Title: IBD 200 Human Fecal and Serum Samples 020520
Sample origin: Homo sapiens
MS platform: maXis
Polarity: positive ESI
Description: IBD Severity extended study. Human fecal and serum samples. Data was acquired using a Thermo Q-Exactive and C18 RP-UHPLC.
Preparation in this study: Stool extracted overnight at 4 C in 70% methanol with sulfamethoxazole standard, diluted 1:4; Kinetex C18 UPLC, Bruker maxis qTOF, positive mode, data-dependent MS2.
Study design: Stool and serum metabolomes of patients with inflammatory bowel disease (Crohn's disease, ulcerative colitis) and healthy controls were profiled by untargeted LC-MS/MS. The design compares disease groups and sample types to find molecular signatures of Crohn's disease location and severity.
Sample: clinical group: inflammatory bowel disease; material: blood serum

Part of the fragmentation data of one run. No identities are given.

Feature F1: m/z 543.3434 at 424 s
86.097 4
104.108 71
105.111 4
146.982 3
341.308 5
342.306 1
373.196 2
477.233 2
487.280 100
488.285 15
506.301 1
506.361 8
507.364 2
513.806 8
514.310 4
514.817 2
543.346 21

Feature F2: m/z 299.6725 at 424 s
71.082 6
86.097 17
104.108 69
112.991 63
125.001 8
130.029 9
131.005 18
136.931 24
154.939 8
158.038 15
162.946 45
163.016 8
166.061 6
167.043 8
180.956 8
184.074 100
185.076 6
192.960 17
193.960 6
198.969 7
208.006 17
210.966 19
228.982 7
240.102 12
241.002 7
244.026 11
254.996 9
296.059 29

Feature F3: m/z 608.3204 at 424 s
86.098 7
104.107 100
105.111 5
162.950 16
180.953 5
184.070 5
240.034 6
268.031 4
341.309 7
447.217 12
459.218 10
459.724 7
465.227 11
477.234 10
478.232 11
487.280 26
488.286 15
503.240 6
506.293 38
507.294 21
508.297 7
511.271 10
518.759 6
546.352 10
562.316 30
563.320 12
580.342 5
608.321 27

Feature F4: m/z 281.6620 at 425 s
58.066 5
86.097 26
104.108 64
112.992 57
118.920 13
125.000 20
130.026 5
131.002 14
136.933 19
139.031 7
149.033 5
154.943 9
158.041 7
162.948 34
163.017 5
166.062 9
167.048 6
180.961 15
184.074 100
192.959 14
198.968 8
210.968 17
216.977 8
226.012 5
228.980 7
236.986 5
240.098 6
258.041 7

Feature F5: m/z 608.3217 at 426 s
86.097 9
104.108 100
105.109 19
146.987 6
180.956 9
184.074 7
326.087 6
400.165 6
447.219 8
451.254 5
459.217 8
477.229 8
487.276 31
488.277 8
503.249 9
504.252 6
506.295 16
510.770 12
511.285 5
524.301 6
546.354 21
547.364 6
562.316 28
563.320 8
570.304 5
577.364 9
606.384 7
608.325 27

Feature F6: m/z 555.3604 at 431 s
144.081 6
216.919 8
285.204 10
371.221 5
417.243 5
423.249 5
541.378 7
552.352 12
555.362 100

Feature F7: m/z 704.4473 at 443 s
89.062 5
184.073 100
185.079 4
505.308 4
701.455 20
701.962 28
702.450 7
704.444 9

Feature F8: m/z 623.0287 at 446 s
184.074 8
287.946 3
289.947 4
331.956 5
351.960 5
353.953 3
393.970 10
413.975 9
415.973 5
455.987 10
457.980 6
475.996 15
477.988 26
540.006 70
541.015 8
558.015 22
623.033 100

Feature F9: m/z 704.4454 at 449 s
89.060 4
133.083 5
159.136 4
171.100 8
184.074 100
185.079 4
205.106 3
257.177 5
427.268 15
514.345 5
684.456 4
701.455 8
701.959 8
702.460 4

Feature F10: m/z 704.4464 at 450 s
102.068 6
114.092 5
177.111 8
184.074 100
185.080 6
701.460 7
701.956 13

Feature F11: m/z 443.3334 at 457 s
333.155 5
335.169 5
443.333 100

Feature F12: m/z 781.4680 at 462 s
133.089 7
157.082 5
184.074 39
390.101 4
781.474 100

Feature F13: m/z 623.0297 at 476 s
287.951 4
289.945 5
331.952 4
353.956 4
373.960 4
393.972 11
413.979 12
415.972 9
455.986 12
457.986 4
475.997 14
477.989 37
540.006 77
541.013 9
558.015 29
559.012 4
623.032 100

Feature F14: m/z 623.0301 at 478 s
331.953 5
393.971 11
413.981 5
415.976 7
455.986 7
457.986 4
475.990 11
477.990 23
478.992 4
540.007 66
541.009 7
558.015 20
623.032 100

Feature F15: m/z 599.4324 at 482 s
95.089 2
133.087 2
319.195 100
320.197 24
321.200 2
325.209 3
337.207 97
338.207 15
339.207 4
355.216 7
360.220 2
429.202 2
561.344 2
562.367 2

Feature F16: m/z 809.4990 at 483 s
104.107 2
184.073 40
185.080 2
751.532 1
753.066 2
807.561 2
809.504 100

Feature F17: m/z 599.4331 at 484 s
89.061 5
233.117 4
319.196 92
320.198 14
321.225 8
325.209 5
337.205 100
338.211 17
355.214 14

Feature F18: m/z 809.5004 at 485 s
184.074 100
185.073 7
215.129 4
343.226 5
751.510 4
807.646 5
809.504 30

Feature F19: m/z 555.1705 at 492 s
195.102 5
333.084 5
361.229 8
404.165 100
405.168 19
407.171 5
422.256 5
555.177 67

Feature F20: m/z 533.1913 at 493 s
161.098 58
162.105 6
175.112 25
176.109 6
231.175 100
232.180 24
233.180 5
283.186 5
339.248 21
382.186 62
383.187 6
531.371 5

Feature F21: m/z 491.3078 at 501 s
211.080 10
221.119 12
268.138 25
269.148 14
279.163 11
343.226 13
489.352 40
489.393 27
491.306 100

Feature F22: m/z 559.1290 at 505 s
128.955 2
207.032 1
223.061 2
269.000 2
277.223 1
281.175 4
283.187 2
339.246 2
356.069 1
357.067 3
557.387 1
559.131 100

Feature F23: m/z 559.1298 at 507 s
73.047 3
109.075 3
227.041 3
231.217 4
287.009 4
375.323 3
557.377 3
559.128 100

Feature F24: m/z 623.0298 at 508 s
125.993 4
289.942 4
331.953 5
353.957 4
393.969 12
413.978 7
415.976 5
455.986 10
457.983 4
475.996 18
477.990 28
540.005 65
541.005 6
558.014 19
623.030 100

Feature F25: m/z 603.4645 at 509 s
181.088 5
254.143 4
297.188 4
307.156 5
321.211 79
322.216 9
339.221 100
340.225 12
341.217 6
343.215 4
357.231 17
358.235 4

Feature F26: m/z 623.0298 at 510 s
248.986 4
331.951 5
333.949 4
351.961 5
393.972 10
413.975 11
415.970 7
455.988 12
475.995 12
477.989 23
540.006 74
541.010 9
558.018 25
559.018 4
623.030 100

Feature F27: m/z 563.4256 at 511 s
153.054 2
153.129 2
181.025 2
216.982 2
226.952 2
247.169 10
247.242 2
248.171 3
263.195 2
265.250 2
339.251 100
340.254 24
367.165 2
560.135 2
560.392 2
561.131 6
561.349 2
561.416 6
563.430 16

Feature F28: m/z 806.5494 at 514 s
89.060 12
129.090 7
133.085 9
177.114 11
184.073 100
272.115 5
382.298 7
448.353 6
751.506 7

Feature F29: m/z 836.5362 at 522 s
133.086 5
158.092 7
166.091 4
184.074 100
208.152 5
217.130 5
287.173 4
323.119 5
653.478 5
766.745 4
774.578 9
777.469 5
780.484 5
820.546 5
833.650 9
834.509 5
834.587 6
834.640 8
836.546 14

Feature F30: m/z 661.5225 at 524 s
81.071 3
86.095 4
89.060 4
115.112 3
117.089 4
129.090 4
133.086 5
145.122 6
147.103 4
184.074 100
185.077 12
350.870 4
493.750 3
559.427 3
607.410 5
659.427 11
